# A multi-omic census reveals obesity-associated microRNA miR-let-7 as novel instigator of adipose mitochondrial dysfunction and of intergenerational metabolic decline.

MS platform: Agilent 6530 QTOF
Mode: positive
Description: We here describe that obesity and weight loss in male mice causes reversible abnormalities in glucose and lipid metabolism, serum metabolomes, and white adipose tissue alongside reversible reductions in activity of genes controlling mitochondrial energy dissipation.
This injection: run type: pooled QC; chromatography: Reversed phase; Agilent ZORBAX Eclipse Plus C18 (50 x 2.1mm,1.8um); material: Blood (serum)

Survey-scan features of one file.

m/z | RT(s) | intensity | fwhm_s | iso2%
542.759 | 229 | 9.4e2 | 2 | -
187.092 | 229 | 8.8e2 | 6 | -
340.196 | 229 | 5.3e3 | 2 | -
356.227 | 229 | 4.5e3 | 2 | -
362.178 | 229 | 4.1e3 | 2 | -
532.261 | 229 | 3.5e3 | 2 | -
539.250 | 229 | 3.4e3 | 2 | -
359.835 | 229 | 1.9e3 | 2 | -
355.511 | 229 | 1.7e3 | 2 | -
360.175 | 229 | 1.6e3 | 1 | -
219.120 | 229 | 1.8e3 | 3 | -
429.150 | 229 | 1.3e3 | 3 | -
377.123 | 230 | 5.2e3 | 2 | -
399.102 | 230 | 2.2e3 | 1 | -
333.116 | 230 | 2.1e3 | 1 | -
272.170 | 230 | 1.7e3 | 3 | -
140.960 | 230 | 1.0e3 | 3 | -
312.676 | 230 | 1.9e3 | 2 | -
480.219 | 230 | 1.6e3 | 2 | -
154.971 | 230 | 1.3e3 | 8 | -
103.041 | 230 | 9.4e2 | 3 | -
292.119 | 230 | 8.7e2 | 1 | -
183.990 | 230 | 8.6e2 | 6 | -
102.127 | 230 | 1.4e3 | 14 | -
261.143 | 230 | 1.3e3 | 1 | -
449.254 | 230 | 9.3e2 | 2 | -
436.216 | 230 | 9.1e2 | 2 | -
405.197 | 231 | 3.0e3 | 2 | -
229.105 | 231 | 1.8e3 | 2 | -
182.080 | 231 | 4.2e3 | 2 | -
351.704 | 231 | 1.5e3 | 2 | -
109.074 | 231 | 9.0e2 | 3 | -
199.992 | 231 | 8.6e2 | 4 | -
140.068 | 231 | 4.5e3 | 3 | -
142.086 | 231 | 2.3e3 | 2 | -
160.096 | 231 | 1.5e3 | 2 | -
184.986 | 231 | 1.4e3 | 18 | -
224.130 | 231 | 1.0e3 | 3 | -
363.518 | 231 | 8.7e2 | 1 | -
236.939 | 231 | 8.3e2 | 13 | -
368.094 | 232 | 5.6e3 | 2 | -
419.319 | 232 | 9.1e2 | 3 | -
89.009 | 232 | 8.6e2 | 2 | -
109.077 | 232 | 8.3e2 | 7 | -
304.138 | 232 | 8.8e2 | 1 | -
456.745 | 232 | 1.8e3 | 2 | -
149.986 | 232 | 1.1e3 | 7 | -
254.137 | 233 | 3.9e3 | 4 | -
173.080 | 233 | 2.7e3 | 3 | -
433.751 | 233 | 1.3e3 | 2 | -
142.962 | 233 | 1.1e3 | 5 | -
172.955 | 233 | 1.4e3 | 5 | -
694.147 | 233 | 9.0e2 | 3 | -
201.076 | 233 | 2.6e3 | 2 | -
90.008 | 233 | 1.6e3 | 6 | -
196.122 | 233 | 1.1e3 | 1 | -
144.099 | 233 | 8.7e2 | 3 | -
263.078 | 234 | 2.7e3 | 7 | -
959.963 | 234 | 1.4e3 | 9 | -
85.029 | 234 | 1.2e3 | 3 | -
144.036 | 234 | 1.2e3 | 4 | -
89.007 | 234 | 8.6e2 | 10 | -
944.994 | 234 | 8.3e2 | 13 | -
495.156 | 234 | 3.7e3 | 2 | -
199.144 | 234 | 3.4e3 | 8 | -
157.083 | 234 | 3.4e3 | 2 | -
194.120 | 234 | 1.1e3 | 4 | -
473.174 | 234 | 8.9e2 | 3 | -
103.038 | 235 | 9.1e2 | 4 | -
327.107 | 235 | 1.3e3 | 1 | -
1041.433 | 235 | 1.2e3 | 2 | -
305.126 | 235 | 1.1e3 | 3 | -
199.990 | 235 | 9.2e2 | 8 | -
146.117 | 235 | 5.1e3 | 2 | -
136.050 | 235 | 2.9e3 | 3 | -
461.085 | 235 | 2.0e3 | 2 | -
68.994 | 235 | 1.4e3 | 14 | -
156.043 | 235 | 1.2e3 | 4 | -
207.984 | 235 | 1.1e3 | 13 | -
467.110 | 235 | 9.1e2 | 3 | -
400.254 | 236 | 2.0e3 | 2 | -
124.089 | 236 | 9.0e2 | 3 | -
243.082 | 236 | 8.9e2 | 3 | -
316.137 | 236 | 4.3e3 | 3 | -
406.203 | 236 | 2.1e3 | 2 | -
229.153 | 236 | 1.8e3 | 4 | -
330.083 | 236 | 1.7e3 | 2 | -
294.154 | 236 | 8.4e2 | 3 | -
384.221 | 236 | 3.7e3 | 2 | -
362.127 | 236 | 1.5e3 | 1 | -
270.155 | 237 | 2.8e3 | 2 | -
250.112 | 237 | 2.3e3 | 1 | -
154.968 | 237 | 1.5e3 | 10 | -
291.090 | 237 | 1.4e3 | 2 | -
115.083 | 237 | 1.1e3 | 6 | -
139.964 | 237 | 9.2e2 | 6 | -
128.071 | 237 | 9.0e2 | 2 | -
231.170 | 237 | 3.6e3 | 2 | -
195.121 | 237 | 3.3e3 | 4 | -
318.154 | 237 | 2.5e3 | 2 | -
165.111 | 237 | 2.3e3 | 2 | -
301.126 | 237 | 1.4e3 | 3 | -
171.110 | 237 | 1.4e3 | 2 | -
247.113 | 237 | 1.3e3 | 6 | -
109.076 | 237 | 9.4e2 | 8 | -
131.929 | 237 | 9.4e2 | 12 | -
194.118 | 237 | 8.5e2 | 3 | -
298.097 | 237 | 5.1e3 | 3 | -
443.128 | 237 | 2.1e3 | 2 | -
349.140 | 237 | 2.0e3 | 3 | -
389.132 | 237 | 1.4e3 | 3 | -
172.959 | 237 | 1.3e3 | 16 | -
196.122 | 237 | 9.6e2 | 3 | -
304.175 | 238 | 5.3e3 | 1 | -
180.992 | 238 | 8.6e2 | 5 | -
151.095 | 238 | 1.3e3 | 3 | -
89.060 | 238 | 2.6e3 | 2 | -
827.928 | 238 | 2.3e3 | 3 | -
733.085 | 238 | 1.4e3 | 1 | -
419.311 | 238 | 1.0e3 | 6 | -
134.083 | 238 | 9.0e2 | 2 | -
733.366 | 238 | 8.6e2 | 2 | -
133.087 | 239 | 5.3e3 | 3 | -
323.102 | 239 | 3.2e3 | 2 | -
709.794 | 239 | 2.6e3 | 3 | -
177.112 | 239 | 2.5e3 | 3 | -
621.320 | 239 | 1.8e3 | 2 | -
412.552 | 239 | 1.4e3 | 2 | -
732.946 | 239 | 9.4e2 | 2 | -
710.079 | 239 | 4.5e3 | 3 | -
709.938 | 239 | 4.0e3 | 2 | -
710.218 | 239 | 3.0e3 | 2 | -
828.085 | 239 | 2.8e3 | 3 | -
139.052 | 239 | 2.3e3 | 3 | -
828.585 | 239 | 2.3e3 | 3 | -
710.357 | 239 | 2.1e3 | 3 | -
993.506 | 239 | 1.4e3 | 3 | -
993.704 | 239 | 1.3e3 | 3 | -
159.969 | 239 | 1.1e3 | 2 | -
130.965 | 239 | 9.2e2 | 3 | -
223.115 | 239 | 3.6e3 | 2 | -
413.142 | 239 | 3.2e3 | 2 | -
206.046 | 239 | 1.8e3 | 1 | -
223.989 | 239 | 1.6e3 | 13 | -
111.047 | 239 | 1.4e3 | 2 | -
321.152 | 240 | 3.0e3 | 4 | -
242.012 | 240 | 2.9e3 | 1 | -
316.193 | 240 | 2.1e3 | 4 | -
709.648 | 240 | 1.3e3 | 2 | -
539.183 | 240 | 1.0e3 | 2 | -
348.070 | 240 | 1.0e3 | 3 | -
585.796 | 240 | 5.5e3 | 2 | -
235.117 | 240 | 2.1e3 | 1 | -
103.040 | 240 | 1.6e3 | 1 | -
61.038 | 240 | 8.5e2 | 3 | -
313.067 | 240 | 2.3e3 | 2 | -
178.118 | 240 | 2.2e3 | 3 | -
200.089 | 240 | 8.4e2 | 1 | -
786.163 | 240 | 1.7e3 | 3 | -
119.069 | 240 | 1.6e3 | 1 | -
150.526 | 240 | 1.1e3 | 3 | -
443.239 | 241 | 5.5e3 | 2 | -
463.107 | 241 | 4.4e3 | 1 | -
305.023 | 241 | 3.7e3 | 1 | -
493.909 | 241 | 3.2e3 | 2 | -
841.325 | 241 | 2.8e3 | 1 | -
651.222 | 241 | 2.1e3 | 1 | -
637.236 | 241 | 1.8e3 | 1 | -
655.287 | 241 | 1.5e3 | 2 | -
462.104 | 241 | 1.3e3 | 1 | -
511.134 | 241 | 1.3e3 | 1 | -
307.127 | 241 | 1.3e3 | 4 | -
77.039 | 241 | 1.3e3 | 2 | -
505.113 | 241 | 1.1e3 | 2 | -
504.110 | 241 | 8.3e2 | 1 | -
115.057 | 241 | 5.1e3 | 2 | -
117.060 | 241 | 4.7e3 | 2 | -
740.359 | 241 | 4.3e3 | 2 | -
207.220 | 241 | 1.9e3 | 2 | -
127.053 | 241 | 9.3e2 | 2 | -
1012.940 | 241 | 1.7e3 | 2 | -
1027.417 | 241 | 8.9e2 | 2 | -
917.894 | 242 | 5.2e3 | 2 | -
450.214 | 242 | 4.6e3 | 2 | -
428.247 | 242 | 1.4e3 | 2 | -
573.316 | 242 | 1.2e3 | 2 | -
928.878 | 242 | 1.1e3 | 2 | -
449.962 | 242 | 5.2e3 | 2 | -
606.942 | 242 | 4.6e3 | 2 | -
612.267 | 242 | 4.1e3 | 3 | -
925.378 | 242 | 3.6e3 | 2 | -
276.178 | 242 | 2.9e3 | 2 | -
459.699 | 242 | 2.5e3 | 2 | -
661.325 | 242 | 2.0e3 | 3 | -
920.903 | 242 | 1.6e3 | 3 | -
923.382 | 242 | 1.4e3 | 2 | -
924.373 | 242 | 1.1e3 | 2 | -
574.299 | 242 | 1.1e3 | 3 | -
615.921 | 242 | 1.1e3 | 1 | -
455.954 | 242 | 4.7e3 | 2 | -
